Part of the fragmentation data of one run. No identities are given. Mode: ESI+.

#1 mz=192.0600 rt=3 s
VERY STRONG [>60%] at m/z 151.0292; 169.0397.
MEDIUM [5-25%] at m/z 87.0917; 149.0135; 167.0241; 179.0354.

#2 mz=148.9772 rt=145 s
VERY STRONG [>60%] at m/z 148.9772.
STRONG [25-60%] at m/z 64.9276; 107.9505; 123.9644; 124.9682; 125.9609; 130.9664.
MEDIUM [5-25%] at m/z 71.9296; 72.9374; 89.9399; 90.9033; 97.0078; 107.9598; 125.9801.
WEAK [<5%] at m/z 88.9529; 90.9476; 106.9571; 131.9735.

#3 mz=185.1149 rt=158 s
VERY STRONG [>60%] at m/z 84.9599; 185.1152.
MEDIUM [5-25%] at m/z 102.9704; 125.9862; 162.9928.
WEAK [<5%] at m/z 77.0049; 89.0394; 120.9654; 120.9809; 121.9665; 143.9970.

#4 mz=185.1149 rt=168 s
VERY STRONG [>60%] at m/z 185.1150.
STRONG [25-60%] at m/z 84.9598.
MEDIUM [5-25%] at m/z 102.9703; 121.9662; 162.9925.
WEAK [<5%] at m/z 76.0691; 120.9650; 120.9812; 125.9858; 143.9968; 162.0073.

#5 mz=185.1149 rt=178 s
VERY STRONG [>60%] at m/z 185.1150.
STRONG [25-60%] at m/z 84.9599.
MEDIUM [5-25%] at m/z 121.9660; 162.9924.
WEAK [<5%] at m/z 102.9706; 120.9652; 120.9810; 143.9967; 172.8714.

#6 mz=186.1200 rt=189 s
VERY STRONG [>60%] at m/z 121.9660; 162.9925; 163.9879.
MEDIUM [5-25%] at m/z 50.9245; 61.0536; 62.9296; 84.9596; 163.1156; 186.1165.

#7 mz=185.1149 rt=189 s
VERY STRONG [>60%] at m/z 84.9598; 185.1151.
STRONG [25-60%] at m/z 162.9929.
MEDIUM [5-25%] at m/z 121.9662; 162.0070.
WEAK [<5%] at m/z 102.9704; 120.9649; 143.9816; 143.9968.

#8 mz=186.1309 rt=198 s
VERY STRONG [>60%] at m/z 121.9663; 162.9932; 163.9878.
MEDIUM [5-25%] at m/z 84.9600; 95.0162; 119.0831; 122.9624; 163.1159; 186.1297.

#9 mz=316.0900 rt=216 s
VERY STRONG [>60%] at m/z 293.0741.
MEDIUM [5-25%] at m/z 71.9516; 148.9771; 160.0892; 160.9930; 170.9197; 208.9797; 275.0630; 294.0784; 316.0905.

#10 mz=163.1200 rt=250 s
VERY STRONG [>60%] at m/z 121.9578.
STRONG [25-60%] at m/z 100.0242; 113.9637; 140.0298.
MEDIUM [5-25%] at m/z 80.9314; 82.0139; 101.1373; 116.9663; 118.0351; 118.0653; 139.9690; 139.9821; 140.9727; 141.0242; 163.1231.

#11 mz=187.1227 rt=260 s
VERY STRONG [>60%] at m/z 163.9880.
STRONG [25-60%] at m/z 123.9641; 187.1230.
MEDIUM [5-25%] at m/z 88.0217; 121.9664; 122.9621; 164.9920.
WEAK [<5%] at m/z 62.9298; 64.9278; 146.9806.

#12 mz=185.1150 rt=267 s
VERY STRONG [>60%] at m/z 84.9599; 121.9661; 185.1154.
STRONG [25-60%] at m/z 120.9649; 162.9929.
MEDIUM [5-25%] at m/z 95.0158; 102.9704; 103.9557; 124.9332; 143.9968; 144.9822; 162.0080.

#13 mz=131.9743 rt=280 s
VERY STRONG [>60%] at m/z 62.9295; 72.9374; 121.9662.
STRONG [25-60%] at m/z 90.9477; 113.9637.
MEDIUM [5-25%] at m/z 87.0042; 88.0043; 90.9031; 97.0096; 103.9556; 131.9740.
WEAK [<5%] at m/z 71.9295; 89.0021; 89.9398; 91.0544; 107.9505; 125.9609.

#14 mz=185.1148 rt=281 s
VERY STRONG [>60%] at m/z 84.9599; 121.9662; 185.1155.
STRONG [25-60%] at m/z 120.9650; 162.9931.
MEDIUM [5-25%] at m/z 62.9294; 102.9704; 103.9559; 143.9198; 143.9812; 143.9968; 144.9822; 162.0074.
WEAK [<5%] at m/z 84.8832.

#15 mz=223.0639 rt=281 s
VERY STRONG [>60%] at m/z 176.9810; 199.9972; 200.0164.
STRONG [25-60%] at m/z 72.9373; 113.9638; 141.9588; 159.9692; 216.9023; 223.0666.
MEDIUM [5-25%] at m/z 53.0790; 62.9528; 90.9482; 106.8718.

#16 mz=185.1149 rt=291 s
VERY STRONG [>60%] at m/z 84.9597; 121.9663; 185.1154.
STRONG [25-60%] at m/z 120.9653; 144.9823; 162.9926.
MEDIUM [5-25%] at m/z 84.9053; 102.9703; 103.9554; 143.9970.
WEAK [<5%] at m/z 62.9293; 64.9993.

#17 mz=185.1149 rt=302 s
VERY STRONG [>60%] at m/z 84.9599; 121.9662; 185.1151.
STRONG [25-60%] at m/z 120.9656; 162.9923.
MEDIUM [5-25%] at m/z 60.9583; 102.9708; 143.9813; 143.9974; 144.9827; 152.9546.
WEAK [<5%] at m/z 64.0675.

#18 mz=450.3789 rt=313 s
VERY STRONG [>60%] at m/z 256.2640; 450.3799.
MEDIUM [5-25%] at m/z 88.0758; 270.2385; 366.8954.

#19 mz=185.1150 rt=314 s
VERY STRONG [>60%] at m/z 84.9599; 121.9661; 185.1154.
STRONG [25-60%] at m/z 120.9650; 144.9825; 162.9926.
MEDIUM [5-25%] at m/z 62.9296; 102.9702; 103.9557; 118.9674; 162.0079.
WEAK [<5%] at m/z 60.9583; 102.0521; 152.9551.

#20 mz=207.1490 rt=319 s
VERY STRONG [>60%] at m/z 84.9598.
STRONG [25-60%] at m/z 143.9969.
MEDIUM [5-25%] at m/z 102.9702; 115.9643; 125.9862; 149.0593; 207.1495.
WEAK [<5%] at m/z 120.9808.

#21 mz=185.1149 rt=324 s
VERY STRONG [>60%] at m/z 121.9662; 185.1154.
STRONG [25-60%] at m/z 84.9599; 120.9651; 162.9927.
MEDIUM [5-25%] at m/z 62.9295; 103.9557; 143.9812; 143.9968; 144.9823; 162.0075.
WEAK [<5%] at m/z 60.9582; 99.0979; 102.9705; 143.9697.

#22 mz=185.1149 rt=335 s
VERY STRONG [>60%] at m/z 121.9661.
STRONG [25-60%] at m/z 84.9597; 120.9650; 162.9930; 185.1156.
MEDIUM [5-25%] at m/z 62.9294; 144.9823; 152.9551.
WEAK [<5%] at m/z 60.9579; 102.9699; 103.9557; 143.9810; 143.9963; 162.0076.

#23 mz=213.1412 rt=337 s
VERY STRONG [>60%] at m/z 149.9405.
STRONG [25-60%] at m/z 131.9299; 148.9685; 213.1403.
MEDIUM [5-25%] at m/z 90.9032; 121.9580; 130.9583; 145.0430; 172.9564; 173.0006.
WEAK [<5%] at m/z 154.9895; 162.9918; 167.9511.

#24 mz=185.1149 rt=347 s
VERY STRONG [>60%] at m/z 121.9663; 185.1154.
STRONG [25-60%] at m/z 84.9598; 120.9650; 162.9928.
MEDIUM [5-25%] at m/z 62.9296; 103.9555; 143.9811; 144.9821.
WEAK [<5%] at m/z 60.9581; 81.0695; 102.9701; 112.8831; 143.9976; 152.9547; 162.0080.

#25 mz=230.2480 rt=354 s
VERY STRONG [>60%] at m/z 230.2478.
MEDIUM [5-25%] at m/z 57.0704; 150.9777.

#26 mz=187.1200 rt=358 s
VERY STRONG [>60%] at m/z 163.9881; 187.1228.
STRONG [25-60%] at m/z 123.9643.
MEDIUM [5-25%] at m/z 121.9661; 122.9624; 164.9919.
WEAK [<5%] at m/z 88.0220; 146.9809.

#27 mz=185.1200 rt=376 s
VERY STRONG [>60%] at m/z 121.9661.
MEDIUM [5-25%] at m/z 62.9295; 84.9596; 103.9557; 120.9649; 144.9823; 162.9930.
WEAK [<5%] at m/z 102.9701; 143.9815; 162.0073.

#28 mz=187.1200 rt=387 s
VERY STRONG [>60%] at m/z 163.9880; 187.1228.
STRONG [25-60%] at m/z 123.9644.
MEDIUM [5-25%] at m/z 62.9295; 88.0213; 121.9662; 122.9614; 146.9800; 164.9912.
WEAK [<5%] at m/z 105.9541.

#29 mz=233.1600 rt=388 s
VERY STRONG [>60%] at m/z 148.1125; 174.1277; 187.8833; 210.8989.
STRONG [25-60%] at m/z 59.0498; 79.0305; 168.9466.

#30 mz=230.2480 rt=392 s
VERY STRONG [>60%] at m/z 230.2478.
MEDIUM [5-25%] at m/z 84.9597.

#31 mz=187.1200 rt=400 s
VERY STRONG [>60%] at m/z 163.9879; 187.1230.
STRONG [25-60%] at m/z 123.9644.
MEDIUM [5-25%] at m/z 88.0216; 121.9658; 122.9613; 146.9805; 164.9910.
WEAK [<5%] at m/z 62.9295.

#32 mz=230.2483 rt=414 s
VERY STRONG [>60%] at m/z 230.2476.
MEDIUM [5-25%] at m/z 62.0804; 65.9404; 92.9407; 92.9465; 145.0096; 149.9817; 159.0302.

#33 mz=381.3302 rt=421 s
VERY STRONG [>60%] at m/z 381.3294.
STRONG [25-60%] at m/z 145.0427.
MEDIUM [5-25%] at m/z 89.9492; 129.0480; 218.2706; 230.8933; 322.2275.

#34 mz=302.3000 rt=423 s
VERY STRONG [>60%] at m/z 84.9599; 256.8849.
STRONG [25-60%] at m/z 64.0233; 85.9694; 88.0754; 133.1042; 240.2657; 262.8605; 285.7458.

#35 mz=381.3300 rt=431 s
VERY STRONG [>60%] at m/z 381.3296.
MEDIUM [5-25%] at m/z 129.0476; 145.0428; 363.3189.
WEAK [<5%] at m/z 54.9934; 56.0840; 300.3256.

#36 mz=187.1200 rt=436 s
VERY STRONG [>60%] at m/z 123.9644; 163.9879; 187.1228.
MEDIUM [5-25%] at m/z 88.0216; 121.9662; 122.9616; 146.9803; 164.9911.
WEAK [<5%] at m/z 105.9538.

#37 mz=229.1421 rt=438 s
VERY STRONG [>60%] at m/z 229.1417.
MEDIUM [5-25%] at m/z 77.9371.

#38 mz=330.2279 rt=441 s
VERY STRONG [>60%] at m/z 171.0140.
STRONG [25-60%] at m/z 239.1131.
MEDIUM [5-25%] at m/z 153.0034; 155.0190; 172.0137; 221.1021; 223.1182; 307.2111.
WEAK [<5%] at m/z 240.1139.

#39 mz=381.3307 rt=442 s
VERY STRONG [>60%] at m/z 381.3301.
STRONG [25-60%] at m/z 145.0429.
MEDIUM [5-25%] at m/z 129.0479.
WEAK [<5%] at m/z 97.8919; 119.0139; 363.3181.

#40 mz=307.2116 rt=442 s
VERY STRONG [>60%] at m/z 171.0141.
STRONG [25-60%] at m/z 239.1132.
MEDIUM [5-25%] at m/z 153.0029; 155.0190; 223.1185; 307.2137.
WEAK [<5%] at m/z 221.1037.

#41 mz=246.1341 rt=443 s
VERY STRONG [>60%] at m/z 171.0141.
MEDIUM [5-25%] at m/z 153.0036; 155.0192; 239.1128.
WEAK [<5%] at m/z 172.0137.

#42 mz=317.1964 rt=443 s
VERY STRONG [>60%] at m/z 185.0297; 317.1962.
STRONG [25-60%] at m/z 171.0139.
MEDIUM [5-25%] at m/z 153.0035; 167.0192; 169.0347.
WEAK [<5%] at m/z 155.0193; 186.0324; 256.2618.

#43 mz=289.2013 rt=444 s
VERY STRONG [>60%] at m/z 171.0140.
STRONG [25-60%] at m/z 267.0577.
MEDIUM [5-25%] at m/z 90.9770; 153.0041; 155.0195; 239.1135.
WEAK [<5%] at m/z 221.1031.

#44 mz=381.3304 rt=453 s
VERY STRONG [>60%] at m/z 381.3295.
STRONG [25-60%] at m/z 145.0427.
MEDIUM [5-25%] at m/z 119.0691; 129.0478; 144.1106; 275.9918.

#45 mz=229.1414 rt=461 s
VERY STRONG [>60%] at m/z 229.1415.
MEDIUM [5-25%] at m/z 163.9871; 216.8726.
WEAK [<5%] at m/z 77.9677.

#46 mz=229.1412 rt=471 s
VERY STRONG [>60%] at m/z 229.1422.
MEDIUM [5-25%] at m/z 122.1026; 169.0239; 207.0185.

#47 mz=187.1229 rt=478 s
VERY STRONG [>60%] at m/z 123.9643; 163.9878; 187.1229.
MEDIUM [5-25%] at m/z 64.9276; 105.9538; 121.9662; 122.9613; 146.9806; 164.9916.
WEAK [<5%] at m/z 62.9294; 88.0218.

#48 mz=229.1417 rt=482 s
VERY STRONG [>60%] at m/z 229.1413.
MEDIUM [5-25%] at m/z 211.1238.

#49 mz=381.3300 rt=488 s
VERY STRONG [>60%] at m/z 381.3302.
MEDIUM [5-25%] at m/z 129.0482; 145.0430; 168.8525.
WEAK [<5%] at m/z 69.0487; 81.9821.

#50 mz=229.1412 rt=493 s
VERY STRONG [>60%] at m/z 229.1417.
WEAK [<5%] at m/z 64.9815; 82.0020.

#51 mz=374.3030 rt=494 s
VERY STRONG [>60%] at m/z 374.3038.
MEDIUM [5-25%] at m/z 88.0759; 91.0575; 155.8069; 220.9565; 268.2646; 268.2978; 312.3258.

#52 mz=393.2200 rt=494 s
VERY STRONG [>60%] at m/z 329.1776.
STRONG [25-60%] at m/z 311.1649; 347.1886.
MEDIUM [5-25%] at m/z 307.1345; 309.1512; 327.1620.
WEAK [<5%] at m/z 358.8288.

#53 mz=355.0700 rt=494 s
VERY STRONG [>60%] at m/z 91.0574.
STRONG [25-60%] at m/z 73.0471; 285.0092; 355.0704.
MEDIUM [5-25%] at m/z 61.0109; 75.0264; 77.0056; 79.0211; 93.0366; 95.0160; 117.0728; 131.0884; 268.9782; 286.0103; 331.3016.
WEAK [<5%] at m/z 97.1014; 303.0189; 313.2919.

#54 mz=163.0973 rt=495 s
VERY STRONG [>60%] at m/z 113.9637.
STRONG [25-60%] at m/z 72.9374; 131.9743; 163.0977.
MEDIUM [5-25%] at m/z 90.9477; 121.9577; 122.0714.
WEAK [<5%] at m/z 89.9399; 105.0337.

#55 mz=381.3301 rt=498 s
VERY STRONG [>60%] at m/z 381.3295.
STRONG [25-60%] at m/z 145.0429.
MEDIUM [5-25%] at m/z 129.0480; 363.3202.
WEAK [<5%] at m/z 51.9707; 131.0271; 150.1595; 188.1295; 212.9959; 298.7703; 325.0435; 365.2968; 375.7906.

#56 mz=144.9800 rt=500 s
VERY STRONG [>60%] at m/z 121.9661.
STRONG [25-60%] at m/z 103.9556.
MEDIUM [5-25%] at m/z 62.9294.
WEAK [<5%] at m/z 144.9822.

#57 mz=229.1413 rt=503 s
VERY STRONG [>60%] at m/z 229.1414.
WEAK [<5%] at m/z 65.9627.

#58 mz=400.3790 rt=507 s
VERY STRONG [>60%] at m/z 311.2937.
STRONG [25-60%] at m/z 345.2432; 400.3815.
MEDIUM [5-25%] at m/z 57.0703; 153.9713; 221.9463; 312.2990.

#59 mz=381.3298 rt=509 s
VERY STRONG [>60%] at m/z 381.3297.
STRONG [25-60%] at m/z 145.0427.
MEDIUM [5-25%] at m/z 129.0477; 363.3201.
WEAK [<5%] at m/z 131.0278; 147.0227; 217.8289; 223.1087; 347.2895.

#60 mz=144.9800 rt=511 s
VERY STRONG [>60%] at m/z 121.9661.
STRONG [25-60%] at m/z 103.9556.
MEDIUM [5-25%] at m/z 62.9295.
WEAK [<5%] at m/z 144.9822.

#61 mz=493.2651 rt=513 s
VERY STRONG [>60%] at m/z 240.9466; 254.9626.
STRONG [25-60%] at m/z 256.9781; 258.9576; 325.0401.
MEDIUM [5-25%] at m/z 52.9630; 71.0860; 153.8500; 242.9638; 255.9643; 272.9723; 274.9884; 326.0412; 327.0569; 337.2772; 339.0569; 341.0721; 343.0495.

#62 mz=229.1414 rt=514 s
VERY STRONG [>60%] at m/z 229.1414.
WEAK [<5%] at m/z 51.8933; 53.9836; 148.0870; 200.7913.

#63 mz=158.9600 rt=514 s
VERY STRONG [>60%] at m/z 117.9595; 135.9819.
STRONG [25-60%] at m/z 62.9295; 76.9331; 90.9766; 121.9662.
MEDIUM [5-25%] at m/z 94.9438; 103.9553; 135.9701.
WEAK [<5%] at m/z 116.9607.

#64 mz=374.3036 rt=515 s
VERY STRONG [>60%] at m/z 374.3038.
MEDIUM [5-25%] at m/z 201.1165; 312.3247; 340.2843.
WEAK [<5%] at m/z 73.9101.

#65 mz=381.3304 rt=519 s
VERY STRONG [>60%] at m/z 381.3300.
STRONG [25-60%] at m/z 145.0429.
MEDIUM [5-25%] at m/z 129.0476.
WEAK [<5%] at m/z 64.9710; 87.9769; 103.8764; 113.8584; 119.0017; 139.0354; 185.1719; 326.6540.

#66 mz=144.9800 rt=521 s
VERY STRONG [>60%] at m/z 121.9661.
STRONG [25-60%] at m/z 103.9556.
MEDIUM [5-25%] at m/z 62.9294.
WEAK [<5%] at m/z 144.9821.

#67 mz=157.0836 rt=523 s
VERY STRONG [>60%] at m/z 115.9641.
STRONG [25-60%] at m/z 74.9378.
MEDIUM [5-25%] at m/z 92.9482; 133.9748; 157.0840.

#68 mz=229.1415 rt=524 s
VERY STRONG [>60%] at m/z 229.1416.
WEAK [<5%] at m/z 69.0323; 148.0864; 211.1279.

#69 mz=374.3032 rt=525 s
VERY STRONG [>60%] at m/z 374.3035.
MEDIUM [5-25%] at m/z 86.0872; 200.0317; 268.2630.
WEAK [<5%] at m/z 338.7884.

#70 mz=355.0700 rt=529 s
VERY STRONG [>60%] at m/z 91.0574.
STRONG [25-60%] at m/z 73.0470; 79.0212; 93.0367; 95.0160; 285.0092; 355.0695.
MEDIUM [5-25%] at m/z 61.0109; 75.0264; 77.0055; 117.0730; 131.0887; 268.9783; 286.0093; 331.3027.
WEAK [<5%] at m/z 62.9901; 135.0836; 313.2907.

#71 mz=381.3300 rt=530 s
VERY STRONG [>60%] at m/z 381.3291.
MEDIUM [5-25%] at m/z 129.0477; 145.0426.
WEAK [<5%] at m/z 88.0240; 115.0339; 139.8651; 153.1781; 225.0525.

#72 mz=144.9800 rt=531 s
VERY STRONG [>60%] at m/z 121.9661.
STRONG [25-60%] at m/z 103.9556.
MEDIUM [5-25%] at m/z 62.9294.

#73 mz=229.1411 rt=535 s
VERY STRONG [>60%] at m/z 229.1414.
WEAK [<5%] at m/z 57.0706; 88.0392.

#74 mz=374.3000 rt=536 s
VERY STRONG [>60%] at m/z 374.3030.
MEDIUM [5-25%] at m/z 132.1129; 268.2632; 312.3230.
WEAK [<5%] at m/z 67.0044; 77.9619; 107.9607; 175.0934; 243.1464.

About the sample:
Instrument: Q Exactive
Run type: blank
Method: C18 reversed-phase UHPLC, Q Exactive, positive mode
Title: SEED - Rat Cecum
Tags: SEED, CMI, rat, cecum
Repository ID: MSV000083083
